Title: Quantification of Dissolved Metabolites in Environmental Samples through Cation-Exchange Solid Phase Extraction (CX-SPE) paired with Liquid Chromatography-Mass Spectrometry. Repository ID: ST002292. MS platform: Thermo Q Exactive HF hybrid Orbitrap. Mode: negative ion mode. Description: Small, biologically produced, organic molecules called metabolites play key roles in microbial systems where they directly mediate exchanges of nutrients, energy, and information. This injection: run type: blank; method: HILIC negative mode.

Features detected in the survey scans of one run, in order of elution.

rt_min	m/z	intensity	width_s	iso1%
13.85	210.079	8.5e4	21	-
13.85	203.093	7.9e4	22	-
13.85	196.063	7.1e4	5	-
13.85	212.016	5.7e4	6	-
13.85	146.055	5.1e4	30	-
13.85	142.040	5.0e4	16	-
13.85	149.035	4.7e4	7	-
13.85	199.062	4.6e4	31	-
13.85	211.074	4.3e4	28	-
13.85	188.094	4.2e4	52	-
13.87	61.996	2.9e5	10	-
13.89	114.935	7.7e4	5	-
13.89	61.027	7.2e4	47	-
13.89	199.074	4.4e4	31	-
13.90	122.035	2.3e5	4	-
13.90	212.132	7.5e4	37	-
13.90	281.052	5.5e4	19	-
13.90	237.090	4.9e4	27	-
13.94	158.016	4.4e4	14	-
13.95	101.060	1.9e5	345	-
13.95	155.988	8.9e4	13	-
13.95	246.898	4.8e4	44	-
13.97	138.977	7.3e4	18	-
13.97	183.491	5.5e4	12	-
13.98	61.001	2.3e5	5	-
13.98	80.916	8.0e4	128	-
14.00	99.988	1.5e5	16	-
14.02	122.035	2.1e5	10	-
14.02	114.935	9.1e4	10	-
14.03	125.899	6.4e4	18	-
14.08	116.034	4.7e4	25	-
14.13	440.861	7.4e4	25	-
14.15	268.925	9.5e4	100	-
14.16	194.906	1.6e5	6	-
14.16	114.935	8.7e4	5	-
14.20	122.035	2.4e5	9	-
14.20	139.006	1.0e5	32	-
14.20	239.990	8.2e4	20	-
14.20	177.981	5.6e4	12	-
14.20	330.872	4.2e4	20	-
14.23	61.002	2.4e5	7	-
14.23	180.981	6.3e4	12	-
14.25	224.906	7.5e4	23	-
14.26	114.935	8.5e4	4	-
14.28	136.942	1.7e5	44	-
14.28	110.939	1.1e5	22	-
14.28	76.003	5.7e4	10	-
14.28	107.037	5.2e4	4	-
14.30	122.035	2.6e5	6	-
14.31	114.935	8.5e4	5	-
14.33	180.077	4.4e4	12	-
14.33	199.074	4.1e4	10	-
14.35	118.998	2.0e5	25	-
14.35	63.961	5.3e4	15	-
14.37	168.981	1.3e5	11	-
14.37	434.898	9.8e4	15	-
14.37	116.959	7.1e4	192	-
14.37	61.027	6.6e4	10	-
14.38	61.116	2.2e5	20	-
14.38	125.899	6.5e4	19	-
14.40	149.009	2.8e5	30	-
14.40	100.986	2.1e5	12	-
14.40	100.489	6.2e4	18	-
14.41	262.961	3.1e5	14	14
14.41	61.001	3.0e5	6	-
14.41	79.956	2.5e5	14	-
14.43	328.933	2.2e5	14	-
14.43	368.926	1.2e5	15	-
14.43	313.932	4.6e4	10	-
14.45	61.996	3.1e5	34	-
14.45	374.952	2.0e5	11	-
14.45	424.963	1.4e5	10	-
14.45	95.013	1.3e5	13	-
14.45	158.975	9.6e4	15	-
14.45	110.939	8.9e4	21	-
14.45	468.927	8.1e4	8	-
14.46	171.983	2.5e5	14	-
14.46	114.935	1.1e5	14	-
14.46	452.930	9.5e4	9	-
14.46	189.041	5.4e4	21	-
14.46	230.105	5.0e4	36	-
14.46	84.990	4.8e4	136	-
14.48	66.009	3.6e5	6	-
14.48	108.019	2.5e5	6	-
14.48	186.078	2.4e5	19	-
14.48	93.008	2.3e5	7	-
14.48	138.067	2.1e5	9	-
14.48	65.997	1.9e5	7	-
14.48	312.965	1.4e5	7	-
14.48	173.083	1.3e5	15	-
14.48	67.029	1.2e5	12	-
14.48	152.046	1.2e5	17	-
14.48	165.078	9.4e4	10	-
14.48	166.062	9.4e4	10	-
14.48	157.984	9.2e4	13	-
14.48	76.003	9.1e4	6	-
14.48	161.083	8.9e4	13	-
14.48	164.082	8.1e4	13	-
14.48	104.024	8.1e4	8	-
14.48	94.004	7.8e4	15	-
14.48	191.094	6.7e4	13	-
14.48	135.030	6.6e4	7	-
14.48	117.020	6.4e4	5	-
14.48	243.100	6.2e4	6	-
14.48	162.078	6.1e4	11	-
14.48	151.062	5.9e4	14	-
14.48	79.029	5.7e4	10	-
14.48	204.089	5.2e4	12	-
14.48	217.072	4.8e4	24	-
14.48	201.039	4.2e4	9	-
14.49	171.067	3.6e5	10	-
14.49	159.067	3.3e5	8	-
14.49	90.009	3.2e5	6	-
14.49	95.024	3.0e5	13	-
14.49	175.062	2.6e5	9	-
14.49	147.067	2.2e5	21	-
14.49	149.046	2.1e5	9	-
14.49	121.040	1.9e5	7	-
14.49	198.079	1.8e5	6	-
14.49	116.024	1.7e5	7	-
14.49	125.035	1.6e5	26	-
14.49	173.046	1.5e5	9	-
14.49	172.062	1.4e5	13	-
14.49	156.996	1.3e5	16	-
14.49	134.072	1.2e5	13	-
14.49	184.062	1.2e5	8	-
14.49	216.089	1.1e5	9	-
14.49	210.079	1.1e5	5	-
14.49	201.078	1.1e5	6	-
14.49	140.046	1.0e5	7	-
14.49	135.056	1.0e5	10	-
14.49	69.008	1.0e5	8	-
14.49	108.039	9.9e4	13	-
14.49	160.062	9.6e4	7	-
14.49	191.057	9.0e4	5	-
14.49	98.035	8.9e4	6	-
14.49	156.056	8.9e4	10	-
14.49	123.019	8.9e4	10	-
14.49	127.050	8.9e4	10	-
14.49	150.030	8.7e4	8	-
14.49	135.067	8.7e4	6	-
14.49	178.062	8.7e4	10	-
14.49	174.078	8.4e4	14	-
14.49	120.019	7.7e4	11	-
14.49	285.965	7.3e4	15	-
14.49	72.008	7.3e4	39	-
14.49	142.040	7.1e4	6	-
14.49	137.046	7.0e4	8	-
14.49	200.058	7.0e4	11	-
14.49	76.987	6.9e4	7	-
14.49	159.030	6.8e4	8	-
14.49	226.073	6.7e4	7	-
14.49	227.105	6.4e4	35	-
14.49	94.040	6.2e4	9	-
14.49	188.057	6.2e4	11	-
14.49	176.046	6.1e4	8	-
14.49	112.039	6.1e4	12	-
14.49	169.052	6.0e4	10	-
14.49	115.029	6.0e4	10	-
14.49	155.036	6.0e4	15	-
14.49	320.937	5.9e4	11	-
14.49	219.088	5.8e4	10	-
14.49	158.035	5.6e4	29	-
14.49	172.051	5.6e4	10	-
14.49	182.047	5.4e4	13	-
14.49	239.106	5.3e4	19	-
14.49	137.071	5.2e4	5	-
14.49	115.014	5.1e4	7	-
14.49	241.085	4.6e4	15	-
14.49	180.077	4.5e4	9	-
14.49	117.045	4.5e4	15	-
14.49	143.035	4.1e4	17	-
14.51	133.059	9.8e4	6	-
14.51	198.954	7.1e4	29	-
14.51	61.027	6.2e4	8	-
14.53	215.997	4.8e4	13	-
14.54	141.000	1.3e5	44	-
14.61	182.009	1.3e5	15	-
14.62	204.497	1.6e5	14	-
14.64	61.002	2.1e5	8	-
14.64	322.899	5.3e4	14	-
14.64	210.004	5.2e4	16	-
14.66	256.927	6.9e4	11	-
14.66	186.987	5.3e4	15	-
14.66	95.975	4.2e4	9	-
14.67	264.899	1.3e5	16	-
14.67	287.954	1.2e5	16	-
14.67	150.962	1.1e5	17	-
14.67	212.018	8.0e4	26	-
14.67	216.934	7.2e4	15	-
14.67	366.928	5.5e4	18	-
14.69	190.965	7.7e4	11	-
14.69	330.872	7.2e4	14	-
14.69	292.894	5.3e4	12	-
14.69	436.835	4.3e4	12	-
14.71	107.986	2.2e5	16	-
14.71	110.969	1.5e5	13	-
14.71	209.976	8.7e4	15	-
14.71	125.899	7.7e4	18	-
14.72	200.965	1.6e5	9	-
14.72	181.328	7.9e4	19	-
14.72	61.017	7.5e4	55	-
14.72	340.931	6.0e4	11	-
14.72	176.057	5.4e4	19	-
14.72	252.902	5.0e4	16	-
14.74	210.972	3.6e5	17	-
14.75	262.954	1.9e5	13	-
14.75	114.935	1.1e5	28	-
14.75	243.088	5.3e4	15	-
14.77	224.906	2.2e5	15	-
14.77	270.940	2.2e5	16	-
14.77	174.067	8.4e4	6	-
14.77	117.020	6.4e4	13	-
14.77	185.046	4.8e4	7	-
14.77	162.030	4.3e4	12	-
14.77	232.084	4.2e4	17	-
14.77	148.062	4.2e4	7	-
14.77	172.070	4.1e4	16	-
14.79	269.943	7.1e4	11	-
14.79	178.062	7.0e4	9	-
14.79	176.082	6.1e4	31	-
14.79	158.072	5.6e4	28	-
14.79	211.074	5.3e4	7	-
14.79	125.024	5.0e4	11	-
14.79	135.019	4.7e4	17	-
14.79	169.051	4.5e4	8	-
14.79	122.071	4.4e4	11	-
14.79	131.044	4.3e4	8	-
14.79	217.072	4.2e4	9	-
14.80	227.103	5.9e4	12	-
14.80	233.155	4.4e4	33	-
14.82	300.867	7.7e4	9	-
14.82	348.917	5.4e4	14	-
14.84	260.874	1.9e5	14	-
14.84	380.823	8.0e4	7	-
14.84	173.035	5.5e4	36	-
14.84	402.805	5.0e4	7	-
14.85	336.860	2.2e5	18	-
14.85	456.809	1.4e5	17	-
14.85	191.019	1.3e5	11	-
14.85	226.003	8.8e4	9	-
14.85	478.791	7.5e4	7	-
14.87	576.758	7.1e4	16	-
14.87	227.058	4.9e4	10	-
14.88	81.952	8.5e4	5	-
14.88	139.969	8.0e4	11	-
14.90	120.937	1.9e5	14	-
14.90	528.952	1.3e5	13	-
14.90	158.046	1.0e5	10	-
14.90	218.945	8.7e4	14	-
14.90	212.131	8.0e4	54	-
14.90	64.000	7.3e4	29	-
14.90	228.089	6.8e4	16	-
14.90	95.983	6.6e4	7	-
14.92	122.035	3.2e5	11	-
14.92	308.049	1.9e5	14	-
14.92	146.072	1.8e5	7	-
14.92	108.039	1.1e5	12	-
14.92	125.899	9.1e4	43	-
14.92	648.901	8.8e4	14	-
14.92	210.992	8.0e4	10	-
14.92	232.883	5.9e4	16	-
14.92	176.997	5.8e4	5	-
14.92	182.047	4.8e4	16	-
14.93	141.000	1.5e5	23	-
14.93	218.905	1.3e5	15	-
14.93	97.207	7.7e4	11	-
14.93	166.062	7.6e4	19	-
14.93	61.036	7.6e4	36	-
14.93	166.998	5.1e4	14	-
14.93	212.134	4.8e4	11	-
14.93	470.898	4.3e4	14	-
14.93	94.963	4.2e4	10	-
14.95	409.002	2.0e5	12	-
14.95	195.927	2.0e5	8	-
14.95	196.931	1.9e5	8	-
14.95	134.915	1.3e5	14	-
14.95	314.878	1.2e5	13	-
14.95	492.880	1.0e5	14	-
14.95	684.972	9.7e4	11	-
14.95	236.938	9.4e4	6	-
14.95	176.916	8.8e4	9	-
14.95	180.942	8.2e4	12	-
14.95	96.712	7.9e4	11	-
14.95	804.922	7.7e4	9	-
14.96	95.951	1.4e5	15	-
14.96	215.997	9.0e4	15	-
14.96	101.035	6.3e4	75	-
14.96	281.249	6.2e4	24	-
14.98	61.017	1.7e5	10	-
14.98	180.981	1.2e5	16	-
14.98	61.027	9.5e4	14	-
14.98	175.937	7.9e4	9	-
14.98	176.933	7.8e4	9	-
14.98	157.011	5.6e4	28	-
14.99	101.060	2.1e5	55	-
14.99	96.941	1.6e5	10	-
14.99	254.912	1.0e5	7	-
14.99	253.915	1.0e5	10	-
14.99	330.893	7.5e4	13	-
14.99	196.976	7.2e4	13	-
14.99	138.984	7.0e4	11	-
14.99	156.926	5.3e4	5	-
14.99	187.098	4.2e4	20	-
15.01	61.116	2.3e5	15	-
15.01	191.019	2.1e5	11	-
15.01	61.009	5.4e4	13	-
15.01	100.959	4.9e4	7	-
15.01	272.922	4.4e4	9	-
15.01	163.024	4.1e4	8	-
15.03	270.926	3.5e5	8	-
15.03	203.056	1.2e5	12	-
15.03	348.903	6.7e4	9	-
15.03	271.926	6.4e4	5	-
15.03	612.830	6.4e4	15	-
15.04	114.994	2.2e5	13	-
15.04	132.029	1.0e5	7	-
15.04	598.740	6.6e4	7	-
15.04	185.999	6.6e4	14	-
15.04	478.791	6.4e4	8	-
15.06	238.892	2.2e5	25	-
15.06	176.986	1.2e5	11	-
15.06	170.996	8.2e4	24	-
15.06	500.773	5.1e4	6	-
15.08	230.997	2.9e5	13	-
15.08	122.035	2.4e5	8	-
15.08	260.874	2.1e5	11	-
15.08	184.991	1.7e5	15	-
15.08	190.965	1.5e5	11	-
15.08	358.842	1.3e5	9	-
15.08	380.823	8.2e4	6	-
15.08	402.805	6.4e4	12	-
15.08	366.839	5.1e4	13	-
15.09	114.935	9.1e4	11	-
15.09	195.051	4.9e4	22	-
15.09	180.077	4.4e4	69	-
15.13	224.906	3.1e5	44	-
15.13	139.006	9.4e4	17	-
15.13	300.866	9.3e4	14	-
15.13	227.106	8.1e4	29	-
15.13	238.109	7.1e4	68	-
15.13	212.018	6.9e4	44	-
15.16	264.899	1.6e5	53	-
15.16	208.934	1.2e5	46	-
15.16	235.954	5.5e4	35	-
15.18	330.871	9.6e4	50	-
15.21	66.009	2.0e5	12	-
15.21	90.009	2.0e5	18	-
15.21	166.062	9.3e4	47	-
15.21	155.036	4.7e4	9	-
15.26	232.925	1.2e5	52	-
15.26	174.954	9.7e4	60	-
15.28	210.932	5.9e4	38	-
15.30	61.002	1.2e5	7	-
15.30	114.935	8.4e4	12	-
15.31	155.946	5.8e4	45	-
15.31	176.082	4.9e4	29	-
15.31	286.913	4.7e4	36	-
15.36	61.001	2.9e5	8	-
15.36	112.486	4.3e4	18	-
15.38	243.993	1.9e5	14	-
15.38	370.864	7.3e4	53	-
15.38	436.835	5.0e4	46	-
15.38	180.926	4.4e4	13	-
15.39	121.492	4.2e4	18	-
15.41	121.029	1.6e5	381	-
15.43	61.004	5.6e4	13	-
15.46	96.969	1.6e5	386	-
15.47	114.935	8.5e4	5	-
15.47	139.006	8.0e4	41	-
15.47	167.993	6.6e4	13	-
15.49	173.957	1.2e5	66	-
15.49	200.986	1.1e5	7	-
15.49	150.970	6.0e4	10	-
15.49	134.864	5.1e4	33	-
15.49	156.943	4.6e4	28	-
15.51	122.035	2.7e5	9	7
15.51	239.141	4.6e4	67	-
15.51	162.030	4.4e4	25	-
15.52	146.965	4.4e4	42	-
15.57	232.084	4.9e4	3	-
15.57	149.054	4.7e4	41	-
15.59	61.001	2.5e5	13	-
15.59	158.035	4.8e4	37	-
15.61	189.040	1.1e5	15	-
15.61	61.017	5.8e4	13	-
15.61	61.027	4.7e4	10	-
15.62	211.074	4.6e4	38	-
15.62	173.009	4.6e4	10	-
15.62	121.059	4.1e4	32	-
15.65	61.996	2.9e5	8	-
15.65	98.955	1.6e5	90	-
15.65	212.133	7.0e4	16	-
15.67	114.935	9.4e4	7	-
15.70	132.867	5.6e4	63	-
15.74	138.067	2.0e5	38	-
15.74	79.029	5.9e4	27	-
15.74	227.105	5.4e4	32	-
15.74	194.940	4.8e4	22	-
15.75	61.027	5.3e4	30	-
